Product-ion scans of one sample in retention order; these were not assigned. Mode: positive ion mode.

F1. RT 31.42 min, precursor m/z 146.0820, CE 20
m/z (Th) | intensity
---: | ---:
121.9650 | 100

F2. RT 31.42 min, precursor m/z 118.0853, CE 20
m/z (Th) | intensity
---: | ---:
72.0807 | 100

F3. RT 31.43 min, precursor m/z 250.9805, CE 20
m/z (Th) | intensity
---: | ---:
196.9642 | 67
223.9735 | 100
241.9866 | 76

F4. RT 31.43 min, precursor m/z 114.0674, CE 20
m/z (Th) | intensity
---: | ---:
70.0648 | 100

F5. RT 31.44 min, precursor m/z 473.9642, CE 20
m/z (Th) | intensity
---: | ---:
464.9591 | 100

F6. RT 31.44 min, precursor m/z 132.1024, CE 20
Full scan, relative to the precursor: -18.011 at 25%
m/z (Th) | intensity
---: | ---:
86.0960 | 100

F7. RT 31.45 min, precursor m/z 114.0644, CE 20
m/z (Th) | intensity
---: | ---:
70.0647 | 88
114.0665 | 100

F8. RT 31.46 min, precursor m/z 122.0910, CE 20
m/z (Th) | intensity
---: | ---:
122.0960 | 100

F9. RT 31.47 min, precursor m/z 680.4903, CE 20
m/z (Th) | intensity
---: | ---:
607.3925 | 17
663.4543 | 100
664.4591 | 43
665.4578 | 10

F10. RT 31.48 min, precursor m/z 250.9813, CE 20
m/z (Th) | intensity
---: | ---:
196.9641 | 46
223.9740 | 100
241.9848 | 66

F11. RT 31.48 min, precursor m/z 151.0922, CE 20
m/z (Th) | intensity
---: | ---:
150.0901 | 100

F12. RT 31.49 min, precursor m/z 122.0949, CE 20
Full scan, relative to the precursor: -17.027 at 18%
m/z (Th) | intensity
---: | ---:
122.0946 | 100

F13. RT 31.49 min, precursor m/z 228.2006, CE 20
m/z (Th) | intensity
---: | ---:
67.0537 | 56
95.0847 | 100
109.1015 | 78

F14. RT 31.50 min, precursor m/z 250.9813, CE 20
m/z (Th) | intensity
---: | ---:
196.9651 | 45
223.9743 | 100
241.9862 | 93

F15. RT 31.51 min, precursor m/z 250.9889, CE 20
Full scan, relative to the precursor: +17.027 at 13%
m/z (Th) | intensity
---: | ---:
196.9633 | 59
223.9756 | 90
241.9872 | 100
250.9864 | 37

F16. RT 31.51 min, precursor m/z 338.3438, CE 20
m/z (Th) | intensity
---: | ---:
338.3460 | 100

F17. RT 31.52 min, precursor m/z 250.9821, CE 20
m/z (Th) | intensity
---: | ---:
196.9626 | 36
223.9748 | 100
241.9850 | 85

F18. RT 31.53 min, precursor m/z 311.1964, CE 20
m/z (Th) | intensity
---: | ---:
91.0536 | 100

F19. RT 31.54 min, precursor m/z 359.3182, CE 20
m/z (Th) | intensity
---: | ---:
163.0749 | 100

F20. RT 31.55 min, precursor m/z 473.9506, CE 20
m/z (Th) | intensity
---: | ---:
464.9572 | 89
473.9571 | 100

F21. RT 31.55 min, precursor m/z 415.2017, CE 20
m/z (Th) | intensity
---: | ---:
119.0844 | 100

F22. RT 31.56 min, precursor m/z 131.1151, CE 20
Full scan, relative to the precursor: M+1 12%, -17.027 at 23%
m/z (Th) | intensity
---: | ---:
86.0962 | 100

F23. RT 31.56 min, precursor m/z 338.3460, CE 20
m/z (Th) | intensity
---: | ---:
90.0543 | 100

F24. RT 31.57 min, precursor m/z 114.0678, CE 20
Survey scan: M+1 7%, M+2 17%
m/z (Th) | intensity
---: | ---:
114.0652 | 100

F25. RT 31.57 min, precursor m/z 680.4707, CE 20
m/z (Th) | intensity
---: | ---:
607.3916 | 21
663.4535 | 100
664.4589 | 47
665.4620 | 11

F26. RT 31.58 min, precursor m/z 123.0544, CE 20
m/z (Th) | intensity
---: | ---:
122.0953 | 100

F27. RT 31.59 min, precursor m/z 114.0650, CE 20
m/z (Th) | intensity
---: | ---:
114.0668 | 100

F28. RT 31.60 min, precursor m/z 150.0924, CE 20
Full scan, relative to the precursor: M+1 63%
m/z (Th) | intensity
---: | ---:
108.0802 | 99
150.0892 | 100

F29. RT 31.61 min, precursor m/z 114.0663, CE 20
m/z (Th) | intensity
---: | ---:
70.0645 | 48
114.0649 | 100

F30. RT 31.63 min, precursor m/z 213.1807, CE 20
m/z (Th) | intensity
---: | ---:
212.0934 | 100

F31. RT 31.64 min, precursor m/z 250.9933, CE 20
m/z (Th) | intensity
---: | ---:
196.9633 | 70
223.9751 | 100
241.9865 | 87

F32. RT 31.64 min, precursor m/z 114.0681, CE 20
m/z (Th) | intensity
---: | ---:
70.0650 | 81
114.0653 | 100

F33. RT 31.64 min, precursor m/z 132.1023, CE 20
m/z (Th) | intensity
---: | ---:
86.0961 | 100

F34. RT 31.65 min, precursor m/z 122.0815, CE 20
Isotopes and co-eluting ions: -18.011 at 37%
m/z (Th) | intensity
---: | ---:
122.0953 | 100

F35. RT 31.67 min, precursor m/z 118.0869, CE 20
m/z (Th) | intensity
---: | ---:
72.0804 | 100

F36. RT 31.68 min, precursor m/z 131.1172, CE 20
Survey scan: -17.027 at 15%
m/z (Th) | intensity
---: | ---:
86.0959 | 100

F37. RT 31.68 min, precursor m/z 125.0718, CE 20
m/z (Th) | intensity
---: | ---:
125.0693 | 100

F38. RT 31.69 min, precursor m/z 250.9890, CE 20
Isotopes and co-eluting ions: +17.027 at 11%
m/z (Th) | intensity
---: | ---:
196.9628 | 51
223.9743 | 100
241.9865 | 99
250.9865 | 51

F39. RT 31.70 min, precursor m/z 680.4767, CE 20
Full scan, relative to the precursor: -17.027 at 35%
m/z (Th) | intensity
---: | ---:
607.3903 | 27
663.4543 | 100
664.4568 | 59
665.4561 | 12

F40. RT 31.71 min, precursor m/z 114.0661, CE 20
m/z (Th) | intensity
---: | ---:
70.0652 | 100
114.0650 | 100

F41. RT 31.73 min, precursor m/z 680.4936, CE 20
m/z (Th) | intensity
---: | ---:
607.3895 | 24
663.4534 | 100
664.4602 | 53
665.4666 | 13

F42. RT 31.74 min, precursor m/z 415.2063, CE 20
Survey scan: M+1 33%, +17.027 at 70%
m/z (Th) | intensity
---: | ---:
119.0844 | 100

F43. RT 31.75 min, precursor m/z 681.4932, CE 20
m/z (Th) | intensity
---: | ---:
607.3885 | 19
663.4539 | 100
664.4545 | 68
665.4617 | 15

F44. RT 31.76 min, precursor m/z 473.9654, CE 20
m/z (Th) | intensity
---: | ---:
464.9549 | 100

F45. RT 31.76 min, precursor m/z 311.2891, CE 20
m/z (Th) | intensity
---: | ---:
91.0542 | 100
149.0201 | 44

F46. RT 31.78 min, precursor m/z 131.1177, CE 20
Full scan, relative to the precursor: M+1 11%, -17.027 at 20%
m/z (Th) | intensity
---: | ---:
86.0957 | 100

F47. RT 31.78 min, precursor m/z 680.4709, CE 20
m/z (Th) | intensity
---: | ---:
607.3915 | 17
663.4534 | 100
664.4584 | 53
665.4574 | 13

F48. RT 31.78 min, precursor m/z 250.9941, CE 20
m/z (Th) | intensity
---: | ---:
196.9637 | 58
223.9752 | 100
241.9856 | 87

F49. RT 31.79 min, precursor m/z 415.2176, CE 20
m/z (Th) | intensity
---: | ---:
119.0842 | 100

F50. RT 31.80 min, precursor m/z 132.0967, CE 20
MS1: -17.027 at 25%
m/z (Th) | intensity
---: | ---:
86.0964 | 100

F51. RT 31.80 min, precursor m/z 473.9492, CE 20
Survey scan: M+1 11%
m/z (Th) | intensity
---: | ---:
464.9553 | 100

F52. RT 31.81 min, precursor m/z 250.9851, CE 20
m/z (Th) | intensity
---: | ---:
196.9629 | 41
223.9742 | 99
241.9857 | 100
250.9870 | 51

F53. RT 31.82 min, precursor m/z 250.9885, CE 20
m/z (Th) | intensity
---: | ---:
196.9638 | 36
223.9746 | 89
241.9870 | 100
250.9871 | 42

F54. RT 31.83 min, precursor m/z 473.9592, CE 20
m/z (Th) | intensity
---: | ---:
464.9556 | 100
473.9569 | 89

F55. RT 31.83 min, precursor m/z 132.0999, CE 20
m/z (Th) | intensity
---: | ---:
86.0958 | 100

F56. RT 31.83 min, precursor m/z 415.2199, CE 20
m/z (Th) | intensity
---: | ---:
119.0845 | 100

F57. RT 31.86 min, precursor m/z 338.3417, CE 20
m/z (Th) | intensity
---: | ---:
90.0540 | 72
338.3406 | 100

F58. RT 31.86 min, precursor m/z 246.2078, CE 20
m/z (Th) | intensity
---: | ---:
246.2039 | 100

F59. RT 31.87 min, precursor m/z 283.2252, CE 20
m/z (Th) | intensity
---: | ---:
73.0282 | 100

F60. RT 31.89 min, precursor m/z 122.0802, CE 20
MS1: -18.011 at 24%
m/z (Th) | intensity
---: | ---:
122.0960 | 100

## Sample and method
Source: Homo sapiens
Instrument: Bruker Impact II QqTOF
Preparation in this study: Serum extracted with methanol and methyl tert-butyl ether, polar phase reconstituted in acetonitrile/water; HILIC (SeQuant ZIC-pHILIC) LC-MS/MS on Bruker Impact II QqTOF, data-dependent acquisition, positive mode.
This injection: clinical group: compensated NAFLD-related cirrhosis; method: HILIC; SeQuant ZIC-pHILIC Column; Bruker Impact II QqTOF; material: serum; chromatography: HILIC; SeQuant ZIC-pHILIC Column
Dataset: Cirrhosis-related metabolomics study
